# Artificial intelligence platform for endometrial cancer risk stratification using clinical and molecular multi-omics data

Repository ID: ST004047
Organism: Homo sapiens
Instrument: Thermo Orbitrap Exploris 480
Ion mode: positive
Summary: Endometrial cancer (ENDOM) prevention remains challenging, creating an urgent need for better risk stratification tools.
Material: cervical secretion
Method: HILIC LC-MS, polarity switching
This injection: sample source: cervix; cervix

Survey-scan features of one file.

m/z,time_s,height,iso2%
773.152,267,4.5e5,-
156.102,267,4.1e5,-
809.487,267,4.0e5,-
655.820,267,3.7e5,-
606.135,267,3.4e5,-
1058.302,267,3.3e5,-
664.224,267,1.0e6,-
1095.017,267,7.3e5,-
847.534,267,6.6e5,-
801.834,267,6.2e5,-
836.526,267,6.0e5,-
681.634,267,5.3e5,-
1095.687,267,4.7e5,-
656.021,267,3.9e5,-
266.139,267,3.7e5,-
831.004,267,3.6e5,-
1125.035,267,3.4e5,-
842.011,267,3.3e5,-
1116.666,267,3.3e5,-
837.028,268,1.1e6,-
673.029,268,7.5e5,-
673.230,268,5.4e5,-
1109.361,268,4.6e5,-
277.114,268,3.6e5,-
853.267,268,3.4e5,-
1117.002,268,3.3e5,-
804.512,268,3.1e5,-
682.035,269,7.5e5,-
134.118,269,4.5e5,-
605.884,269,4.3e5,-
302.150,269,4.1e5,-
617.142,269,3.8e5,-
826.525,269,3.7e5,-
817.178,269,3.6e5,-
97.076,269,3.3e5,-
127.050,269,3.3e5,-
71.060,269,1.8e6,-
247.111,269,8.9e5,-
255.132,269,6.3e5,-
681.834,269,5.7e5,-
302.219,269,5.6e5,-
628.149,269,4.6e5,-
690.438,269,4.2e5,-
187.144,269,3.5e5,-
672.828,269,3.2e5,-
853.511,269,3.2e5,-
847.784,270,9.1e5,-
858.790,270,8.8e5,-
858.540,270,6.6e5,-
816.510,270,6.3e5,-
610.371,270,6.2e5,-
194.104,270,4.9e5,-
1139.378,270,4.4e5,-
690.840,271,5.8e5,-
869.546,271,5.4e5,-
326.146,271,4.9e5,-
848.538,271,4.3e5,-
331.140,271,4.1e5,-
627.898,271,3.7e5,-
104.992,271,3.7e5,-
869.797,271,1.0e6,-
880.804,271,9.9e5,-
699.645,271,6.0e5,-
831.186,271,5.9e5,-
690.639,271,5.5e5,-
682.235,271,4.3e5,-
617.392,271,4.0e5,-
708.249,272,7.3e5,-
891.560,272,4.4e5,-
845.861,272,4.3e5,-
639.405,272,4.0e5,-
1154.052,272,3.5e5,-
593.214,272,3.4e5,-
199.108,272,3.1e5,-
881.054,273,8.6e5,-
870.048,273,7.7e5,-
717.255,273,6.4e5,-
319.063,273,5.6e5,-
126.066,273,5.1e5,-
639.155,273,4.0e5,-
1153.718,273,3.8e5,-
161.103,273,3.5e5,-
176.029,273,3.2e5,-
110.071,273,1.4e6,-
902.816,273,9.3e5,-
892.061,273,8.2e5,-
302.196,273,7.1e5,-
859.291,273,6.2e5,-
180.102,273,6.0e5,-
860.536,273,5.8e5,-
650.162,273,5.0e5,-
661.167,273,4.2e5,-
716.854,273,3.8e5,-
672.175,273,3.6e5,-
735.067,273,3.2e5,-
237.117,274,1.3e6,-
252.171,274,1.2e6,-
859.041,274,9.2e5,-
891.810,274,8.1e5,-
281.161,274,7.0e5,-
